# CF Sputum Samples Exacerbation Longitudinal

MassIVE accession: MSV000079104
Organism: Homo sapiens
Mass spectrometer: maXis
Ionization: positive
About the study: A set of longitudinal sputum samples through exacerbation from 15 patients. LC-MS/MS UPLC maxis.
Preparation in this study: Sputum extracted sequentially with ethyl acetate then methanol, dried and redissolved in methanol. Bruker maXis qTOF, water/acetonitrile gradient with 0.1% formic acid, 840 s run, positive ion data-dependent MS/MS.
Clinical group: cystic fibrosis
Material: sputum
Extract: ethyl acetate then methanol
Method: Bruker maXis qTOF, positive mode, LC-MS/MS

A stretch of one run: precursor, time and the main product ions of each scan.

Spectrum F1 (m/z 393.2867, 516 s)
<pre>
149.032 65
180.953 41
195.073 48
222.029 50
240.925 68
256.909 39
279.237 55
284.879 42
295.209 58
303.189 100
306.971 58
312.903 55
321.231 64
322.226 73
330.677 39
336.215 39
337.190 44
339.222 91
340.226 61
350.285 44
362.260 42
371.774 74
</pre>

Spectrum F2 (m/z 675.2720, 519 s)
<pre>
158.966 22
175.953 23
265.963 21
271.123 21
289.933 19
336.182 23
338.115 18
338.196 18
366.900 19
407.146 49
493.316 19
494.794 27
522.826 27
539.235 21
542.169 23
543.481 20
596.482 18
641.276 20
642.416 25
643.445 25
660.714 21
675.272 100
</pre>

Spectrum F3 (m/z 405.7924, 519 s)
<pre>
104.106 46
121.101 36
135.003 35
146.985 42
148.121 38
162.963 49
184.076 93
214.919 42
293.919 45
295.206 40
296.195 47
300.879 38
313.214 46
319.198 37
331.232 51
335.172 41
337.206 100
339.232 97
343.191 36
344.191 38
356.224 53
403.336 39
</pre>

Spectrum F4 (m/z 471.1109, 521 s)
<pre>
116.053 69
117.870 11
172.117 100
173.129 14
174.110 14
183.002 11
198.958 19
200.951 19
236.963 17
239.987 23
264.000 12
276.914 18
288.032 14
292.910 21
326.855 11
329.838 19
330.887 16
380.771 22
416.805 18
432.189 20
446.286 21
471.112 24
</pre>

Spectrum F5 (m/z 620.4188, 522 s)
<pre>
118.979 40
142.962 41
278.902 41
330.895 53
351.884 44
353.263 38
362.938 46
390.864 41
391.990 38
415.891 37
435.297 37
438.867 52
483.863 36
498.804 53
511.394 40
519.369 43
540.756 39
551.369 41
563.411 36
595.200 49
618.313 37
620.421 100
</pre>

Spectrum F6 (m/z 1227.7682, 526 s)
<pre>
168.081 11
324.169 12
366.144 100
367.151 31
368.143 14
528.176 10
528.207 16
538.528 11
555.198 11
682.581 13
691.387 9
723.848 9
782.524 9
783.555 13
790.578 9
795.623 9
818.577 11
843.747 9
845.633 11
876.572 9
943.967 10
1096.525 13
</pre>

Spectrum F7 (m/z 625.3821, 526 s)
<pre>
172.985 33
226.957 60
247.246 28
264.269 49
265.162 45
265.273 27
265.963 35
269.150 30
285.935 29
336.923 34
340.373 34
354.930 41
406.829 28
444.896 34
488.853 30
488.932 32
502.502 31
534.812 34
616.380 29
622.039 97
623.046 100
623.315 53
</pre>

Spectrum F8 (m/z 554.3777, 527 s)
<pre>
133.090 16
220.933 16
221.232 11
226.949 30
262.918 11
278.898 15
289.155 13
321.213 10
390.777 17
400.284 17
415.246 11
440.282 15
443.855 10
448.829 10
448.863 12
462.859 10
473.175 11
479.342 15
504.348 9
551.275 11
551.626 17
554.377 100
</pre>

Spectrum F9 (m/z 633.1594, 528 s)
<pre>
123.040 8
130.065 11
140.071 7
192.894 7
211.108 11
226.953 57
250.175 11
335.190 8
357.066 6
362.267 9
362.934 8
368.862 10
380.841 7
422.864 9
450.306 10
472.197 8
509.856 7
517.253 7
565.151 8
600.811 7
631.492 11
633.162 100
</pre>

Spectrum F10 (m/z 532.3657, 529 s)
<pre>
158.968 14
200.942 18
262.950 10
264.272 15
295.189 13
308.913 15
327.932 17
330.921 17
339.221 11
369.275 14
372.686 8
392.790 19
406.295 21
420.869 10
437.888 10
442.230 15
442.849 10
451.299 19
465.234 16
529.398 17
530.421 16
532.363 100
</pre>

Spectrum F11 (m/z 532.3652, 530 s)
<pre>
262.928 25
280.079 16
282.035 10
308.025 10
329.247 21
330.922 9
339.874 12
349.205 9
366.263 10
371.273 9
372.283 9
380.286 14
390.770 12
401.277 10
445.862 9
457.037 11
465.216 9
490.359 10
496.774 10
504.357 12
530.378 11
532.365 100
</pre>

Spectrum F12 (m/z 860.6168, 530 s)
<pre>
158.963 34
184.072 71
226.943 31
262.259 98
362.927 35
503.022 33
518.491 32
519.495 72
520.521 46
522.600 33
666.499 40
725.577 65
732.519 48
733.537 41
735.550 75
764.701 37
766.584 33
783.616 31
788.850 32
794.607 100
795.608 74
857.515 37
</pre>

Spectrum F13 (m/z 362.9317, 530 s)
<pre>
90.979 25
97.100 21
123.075 29
139.018 14
158.966 100
184.070 17
201.931 11
226.951 51
240.046 23
246.921 25
278.915 19
279.910 4
295.141 12
300.886 36
307.163 21
324.245 5
341.248 14
345.254 21
360.251 23
360.285 9
361.124 20
361.276 17
</pre>

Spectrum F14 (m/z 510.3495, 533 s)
<pre>
135.007 34
226.958 19
240.916 19
251.199 22
305.909 41
308.903 28
309.004 38
329.238 36
360.841 33
394.820 34
417.158 37
443.201 26
459.214 38
464.363 37
467.809 42
480.834 50
492.198 36
492.556 23
496.295 31
505.117 22
506.371 43
510.354 100
</pre>

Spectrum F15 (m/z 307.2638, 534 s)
<pre>
188.956 5
212.246 44
305.154 100
305.234 38
</pre>

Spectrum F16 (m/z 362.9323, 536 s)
<pre>
90.975 39
158.967 100
159.169 24
225.859 33
226.951 40
264.265 39
291.226 24
293.254 29
295.100 35
300.893 24
301.214 35
303.158 28
341.233 46
346.214 47
360.368 35
361.178 36
361.247 38
</pre>

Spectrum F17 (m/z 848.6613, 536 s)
<pre>
146.983 29
184.076 62
208.003 36
264.282 44
265.970 33
356.923 39
370.193 34
492.234 31
522.603 30
532.922 31
566.225 31
682.785 32
723.519 30
756.791 31
778.682 29
781.558 35
782.583 75
783.574 69
785.539 30
785.578 45
790.574 29
848.649 100
</pre>

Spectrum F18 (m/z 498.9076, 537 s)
<pre>
132.991 16
158.967 100
198.956 13
208.939 18
226.954 16
267.120 16
278.915 15
289.158 13
294.947 19
296.912 19
300.900 12
302.884 23
322.870 18
362.866 13
364.852 12
408.839 11
413.322 16
424.835 12
431.217 16
433.282 17
461.298 22
497.316 18
</pre>

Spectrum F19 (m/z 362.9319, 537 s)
<pre>
90.975 57
104.969 33
158.966 100
159.968 12
160.967 33
226.958 64
232.056 19
256.963 36
276.189 25
300.893 27
301.891 27
305.248 24
321.170 7
327.226 21
338.038 17
361.145 39
361.229 41
361.272 59
</pre>

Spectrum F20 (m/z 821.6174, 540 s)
<pre>
95.093 15
124.999 15
158.963 15
184.075 100
185.079 35
205.194 18
226.954 17
327.157 17
348.116 20
428.255 23
431.254 19
447.936 24
550.836 15
562.863 16
757.568 18
759.531 16
761.560 18
764.577 24
808.598 19
817.603 23
819.538 23
821.612 66
</pre>

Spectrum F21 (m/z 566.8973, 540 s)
<pre>
158.962 79
184.078 19
226.952 100
238.067 27
264.065 27
274.924 32
292.263 33
300.896 18
323.224 28
331.212 19
340.888 35
361.276 23
369.206 27
386.395 26
390.864 20
408.907 20
426.416 31
448.277 19
460.828 19
497.329 23
546.357 20
565.350 22
</pre>

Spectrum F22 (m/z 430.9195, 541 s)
<pre>
90.979 26
109.005 29
133.096 29
158.964 100
176.984 28
193.096 36
201.005 38
203.104 48
213.047 41
222.905 36
223.107 48
225.931 27
258.039 31
286.198 29
311.289 38
321.206 37
357.239 34
365.144 48
366.877 36
367.258 28
386.317 26
429.326 66
</pre>

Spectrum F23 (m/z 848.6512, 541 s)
<pre>
90.979 26
184.075 100
267.166 33
268.266 40
398.894 35
441.899 28
488.483 86
489.485 30
495.290 26
506.492 58
507.502 75
508.482 26
567.875 37
692.811 31
707.710 38
719.459 27
780.594 30
782.582 55
783.575 53
784.591 29
789.587 45
831.611 78
</pre>

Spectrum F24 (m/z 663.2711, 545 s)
<pre>
158.966 44
223.098 41
226.959 35
299.131 36
335.172 40
509.200 39
510.175 44
525.669 28
527.190 33
539.318 35
565.250 100
565.312 36
566.266 74
567.264 42
621.314 96
623.326 33
631.117 28
643.307 79
644.302 43
645.310 42
661.267 51
661.470 33
</pre>

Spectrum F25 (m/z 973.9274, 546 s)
<pre>
270.972 10
351.172 10
351.228 22
357.921 11
566.775 10
621.306 11
639.388 10
643.299 100
644.302 27
645.305 10
725.289 11
725.385 14
766.556 12
802.559 12
803.552 12
836.615 20
841.240 11
863.599 13
865.688 16
876.236 12
886.653 12
907.833 14
</pre>

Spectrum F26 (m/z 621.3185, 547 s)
<pre>
184.075 32
232.918 31
235.138 38
243.189 51
262.928 39
270.209 43
271.201 30
279.119 89
295.056 29
333.891 37
339.302 33
362.912 29
384.832 30
397.066 32
398.078 33
400.858 37
454.132 40
455.974 29
486.278 30
490.284 28
509.192 100
510.211 30
</pre>

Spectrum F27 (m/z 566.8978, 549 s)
<pre>
95.095 18
129.049 26
135.007 28
158.965 84
222.881 17
226.954 100
227.964 26
228.956 19
283.122 16
294.933 21
335.139 19
362.946 39
370.840 13
403.236 20
419.242 25
496.287 14
498.430 19
499.267 16
506.357 23
518.471 14
526.313 16
565.080 23
</pre>

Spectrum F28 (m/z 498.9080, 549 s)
<pre>
158.967 100
161.111 16
184.078 17
204.937 19
226.956 42
249.869 16
265.101 20
267.218 21
298.921 14
301.159 17
322.798 20
322.874 19
340.868 19
361.344 12
374.883 13
390.868 15
420.824 15
441.347 12
452.801 19
457.237 11
496.351 20
496.868 21
</pre>

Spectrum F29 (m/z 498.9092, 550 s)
<pre>
90.979 22
135.118 23
150.136 23
158.966 100
226.952 35
227.009 5
232.927 16
237.901 11
243.102 9
300.893 17
322.866 11
324.872 11
341.167 19
344.919 10
354.117 12
360.327 15
363.325 11
438.825 15
459.248 8
485.203 17
489.808 9
497.258 18
</pre>

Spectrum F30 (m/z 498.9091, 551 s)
<pre>
156.138 15
158.965 100
191.047 15
219.138 19
226.955 76
231.096 5
269.131 16
286.181 11
294.940 16
322.874 13
323.868 12
343.195 13
344.864 15
362.857 19
374.282 11
437.288 14
496.579 5
</pre>

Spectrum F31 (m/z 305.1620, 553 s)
<pre>
91.055 36
127.032 53
133.993 48
171.100 39
212.258 56
277.186 32
303.144 27
305.162 100
</pre>

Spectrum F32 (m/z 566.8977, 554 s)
<pre>
117.091 20
135.000 16
158.967 37
184.078 12
200.954 11
226.955 100
227.123 6
278.955 12
288.938 11
322.874 14
365.137 13
385.262 10
390.858 11
421.306 18
433.203 10
448.922 6
550.402 5
564.361 5
565.340 12
</pre>

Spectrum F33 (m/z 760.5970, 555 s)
<pre>
150.132 3
158.968 4
184.076 100
185.079 12
216.925 3
226.958 5
265.967 3
496.327 3
623.516 3
652.605 3
693.461 3
760.594 11
</pre>

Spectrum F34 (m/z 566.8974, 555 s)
<pre>
158.964 34
166.064 9
191.104 14
226.954 100
276.941 15
293.932 11
295.012 9
300.896 13
308.906 11
322.881 12
362.279 10
363.177 9
385.187 8
390.860 11
429.318 8
443.310 9
497.316 12
530.852 8
532.361 14
564.328 10
565.321 8
565.364 15
</pre>

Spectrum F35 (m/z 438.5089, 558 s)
<pre>
95.050 20
173.103 15
193.085 17
200.928 15
238.885 19
242.280 27
243.288 10
245.114 6
259.887 12
262.966 16
270.321 17
270.861 12
290.157 8
307.135 12
377.203 10
438.508 100
</pre>

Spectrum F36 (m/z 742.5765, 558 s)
<pre>
184.075 100
186.076 9
226.976 9
265.962 10
295.306 9
381.297 9
387.256 10
404.918 11
405.934 10
453.848 10
525.847 9
551.565 9
561.528 9
601.519 17
605.559 12
620.755 9
681.519 14
683.509 17
684.502 18
703.496 9
740.555 10
742.586 13
</pre>

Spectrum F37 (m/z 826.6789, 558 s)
<pre>
177.169 9
184.076 100
184.110 9
185.080 19
226.954 29
294.909 11
353.274 10
430.932 9
489.892 9
539.318 10
572.827 10
574.519 9
625.519 11
705.900 9
764.549 8
775.825 10
780.583 8
794.624 8
811.620 11
822.606 8
823.653 9
826.676 21
</pre>

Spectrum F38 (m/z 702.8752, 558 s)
<pre>
146.988 11
148.944 15
158.973 15
184.077 75
185.074 32
200.951 15
226.954 100
228.959 14
238.986 12
279.261 15
281.280 14
294.940 27
295.937 15
315.160 14
339.289 37
363.925 15
444.753 14
502.848 13
510.823 15
514.816 12
561.528 15
661.266 13
</pre>

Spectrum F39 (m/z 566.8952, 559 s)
<pre>
104.112 17
129.059 12
158.966 54
162.052 22
210.115 10
224.918 15
226.954 100
227.954 15
228.959 12
250.931 14
284.302 10
294.941 12
322.877 20
325.173 12
339.900 16
362.942 10
388.840 15
432.859 18
480.223 11
506.554 13
565.335 16
565.383 13
</pre>

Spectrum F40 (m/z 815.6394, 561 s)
<pre>
124.999 33
184.078 100
207.996 31
209.014 39
226.952 27
425.377 27
455.324 31
472.901 28
474.973 27
559.403 28
580.291 30
608.833 28
627.547 27
739.286 27
749.260 36
756.495 28
810.585 28
811.605 86
812.551 65
812.613 57
813.687 79
815.649 55
</pre>

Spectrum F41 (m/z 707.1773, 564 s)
<pre>
158.963 16
184.076 61
185.081 29
211.039 21
226.959 27
227.087 15
308.917 21
339.287 15
369.198 15
390.848 21
398.884 16
421.225 20
439.202 17
456.855 16
463.198 19
522.612 16
526.861 17
537.309 17
564.545 19
690.571 18
705.514 16
707.173 100
</pre>

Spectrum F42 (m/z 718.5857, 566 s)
<pre>
129.985 10
166.996 10
183.206 10
184.075 100
185.080 18
186.076 10
226.958 16
232.906 10
252.276 10
265.970 9
282.279 14
283.283 9
302.860 9
378.913 9
380.883 11
445.215 10
450.826 10
538.532 12
556.543 12
558.542 9
577.543 10
715.493 9
</pre>

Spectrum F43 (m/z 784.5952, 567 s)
<pre>
146.983 6
164.994 3
184.076 100
185.079 5
226.954 9
248.208 4
311.010 4
339.300 4
418.313 4
443.310 4
493.833 4
522.383 4
534.860 8
577.510 4
599.517 6
650.867 3
723.503 5
724.515 6
725.502 8
725.664 5
781.558 5
782.571 4
</pre>

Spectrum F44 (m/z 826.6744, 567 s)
<pre>
129.985 15
137.133 11
146.985 15
183.800 11
184.074 100
185.080 12
198.973 14
226.953 34
262.924 11
358.041 13
358.960 11
422.885 12
483.215 11
554.368 11
636.272 12
724.517 12
741.560 13
782.613 11
783.605 13
811.591 12
822.657 16
826.676 23
</pre>

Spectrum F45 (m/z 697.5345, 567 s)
<pre>
121.105 16
146.983 21
200.959 21
226.951 26
270.982 17
279.154 23
376.932 16
465.234 16
469.261 16
489.848 15
514.466 57
515.481 21
516.466 20
529.248 20
563.302 15
629.907 15
638.460 100
639.462 36
640.463 15
640.501 17
695.511 16
697.537 54
</pre>

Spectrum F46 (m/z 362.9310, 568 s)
<pre>
123.040 16
124.997 22
158.967 73
159.971 15
185.016 16
204.994 9
226.953 100
230.062 19
300.889 12
305.182 18
333.658 12
360.391 15
361.147 25
361.246 16
</pre>

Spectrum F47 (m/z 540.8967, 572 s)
<pre>
135.005 20
158.961 16
172.125 19
200.955 100
202.959 12
282.285 14
356.232 8
364.848 16
374.151 12
379.266 13
414.261 10
446.164 15
450.813 17
473.370 11
496.331 22
499.342 11
502.464 8
502.509 13
502.558 14
537.581 11
538.602 11
539.252 14
</pre>

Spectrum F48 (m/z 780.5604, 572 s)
<pre>
164.009 30
184.073 50
337.925 30
361.275 67
361.344 36
363.286 33
369.198 31
391.327 30
575.513 49
577.541 40
578.883 31
597.490 42
597.573 41
603.253 32
637.593 34
697.544 36
698.527 45
721.481 91
722.523 44
724.485 33
778.527 35
780.556 100
</pre>

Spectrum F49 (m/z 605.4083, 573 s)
<pre>
158.971 31
160.974 14
200.958 34
205.091 11
226.953 13
234.976 23
265.964 13
286.915 13
330.919 13
336.929 41
390.345 12
398.185 11
401.935 13
404.911 20
413.281 17
459.338 14
472.920 11
474.345 15
536.843 12
561.575 11
571.494 15
605.415 100
</pre>

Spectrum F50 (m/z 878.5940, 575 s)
<pre>
146.978 21
184.080 58
226.956 17
333.949 20
336.934 19
390.927 17
404.925 23
430.928 23
472.903 20
540.932 16
675.819 19
711.521 19
732.909 21
742.607 17
742.693 17
750.502 18
751.746 19
797.516 18
810.606 100
811.625 28
812.607 30
820.132 17
</pre>

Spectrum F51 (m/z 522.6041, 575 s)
<pre>
121.063 14
162.942 10
200.957 13
226.952 12
227.129 10
252.949 15
268.296 14
269.941 10
279.134 9
282.312 10
290.300 11
294.168 12
298.921 14
303.165 15
319.087 9
347.931 10
349.183 12
378.247 10
390.852 12
437.251 11
489.808 10
522.602 100
</pre>

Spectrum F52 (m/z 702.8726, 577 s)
<pre>
158.966 10
184.073 32
200.951 9
226.955 100
227.962 9
228.968 8
294.947 9
295.073 8
311.272 9
339.291 8
362.927 17
408.967 10
429.153 8
430.917 14
436.876 10
490.813 11
516.443 8
531.820 11
564.542 8
573.451 9
585.471 10
639.458 11
</pre>

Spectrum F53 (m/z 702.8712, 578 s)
<pre>
158.964 8
165.081 8
184.075 29
185.079 19
200.962 9
226.954 100
227.960 8
240.916 14
294.943 10
298.935 9
362.935 19
363.944 9
369.936 9
383.974 9
430.920 15
491.408 9
514.491 15
528.800 8
559.893 9
660.294 11
699.438 8
700.469 16
</pre>

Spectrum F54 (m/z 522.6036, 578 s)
<pre>
130.156 8
200.951 9
232.945 8
272.984 8
277.939 8
282.312 8
322.874 7
342.878 8
362.870 7
386.141 7
407.235 8
408.247 10
417.378 9
431.266 10
435.335 7
452.852 9
480.511 8
481.536 8
505.032 8
505.310 8
519.350 10
522.603 100
</pre>

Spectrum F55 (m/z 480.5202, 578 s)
<pre>
122.947 18
146.988 14
156.987 11
207.097 10
222.908 12
228.748 9
232.942 11
256.271 9
264.923 14
284.309 11
343.136 10
347.192 11
350.970 11
373.163 14
373.270 13
393.019 14
413.265 12
431.924 17
435.222 17
465.269 12
466.777 15
480.521 100
</pre>

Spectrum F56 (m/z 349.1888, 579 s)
<pre>
144.932 96
177.023 70
184.078 100
253.130 96
256.268 82
277.189 98
300.886 74
305.168 94
</pre>

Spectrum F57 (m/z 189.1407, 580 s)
<pre>
133.083 41
134.099 97
144.083 35
146.104 47
147.094 56
148.114 42
149.121 100
149.138 46
149.158 28
150.144 10
158.099 24
160.110 44
161.121 18
171.090 22
173.108 32
174.117 39
187.131 31
</pre>

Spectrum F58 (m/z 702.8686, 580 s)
<pre>
135.007 8
140.147 10
158.966 24
159.976 8
184.078 42
200.957 15
221.034 9
226.954 100
227.960 11
294.944 13
320.165 8
336.923 10
337.292 8
339.310 10
362.930 20
389.857 8
430.919 12
431.924 8
534.899 12
563.567 8
636.919 8
700.479 16
</pre>

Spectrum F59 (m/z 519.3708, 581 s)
<pre>
211.097 44
240.916 30
244.992 25
249.153 32
254.903 21
265.049 36
270.979 30
311.152 30
349.205 41
373.840 29
381.307 27
382.314 49
385.180 33
402.278 29
407.240 35
408.253 22
430.857 26
463.300 23
486.752 33
517.302 26
517.372 58
519.371 100
</pre>

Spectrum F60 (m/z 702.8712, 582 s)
<pre>
125.133 11
129.988 8
158.967 17
164.159 9
183.953 13
184.076 28
226.954 100
227.960 16
228.959 8
280.276 8
294.943 18
318.948 8
339.290 13
362.931 24
412.125 11
414.877 10
417.260 7
480.838 8
543.806 10
699.580 8
700.006 11
700.484 12
</pre>

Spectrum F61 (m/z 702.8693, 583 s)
<pre>
135.004 7
158.964 23
159.976 9
174.954 8
184.078 22
185.083 8
219.068 8
226.954 100
265.260 8
286.100 10
294.943 13
337.271 19
339.300 13
362.930 31
363.940 13
430.919 8
434.905 7
514.884 7
591.796 8
602.447 7
641.481 8
700.479 8
</pre>

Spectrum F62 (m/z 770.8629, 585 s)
<pre>
158.971 6
164.011 8
184.076 100
185.082 9
195.003 15
207.214 5
226.953 34
294.938 6
297.131 5
362.930 21
398.884 6
430.922 9
617.813 5
629.546 5
633.539 5
664.956 5
709.524 9
710.530 6
711.511 7
731.516 10
766.518 5
768.591 9
</pre>

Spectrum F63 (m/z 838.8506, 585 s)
<pre>
123.075 18
146.980 17
184.074 19
209.078 15
226.950 28
226.979 17
294.940 15
362.932 60
363.939 17
381.299 17
430.919 100
498.927 17
544.901 20
716.366 19
721.783 17
726.866 15
748.495 17
777.577 19
779.571 26
835.666 24
836.587 17
836.627 47
</pre>
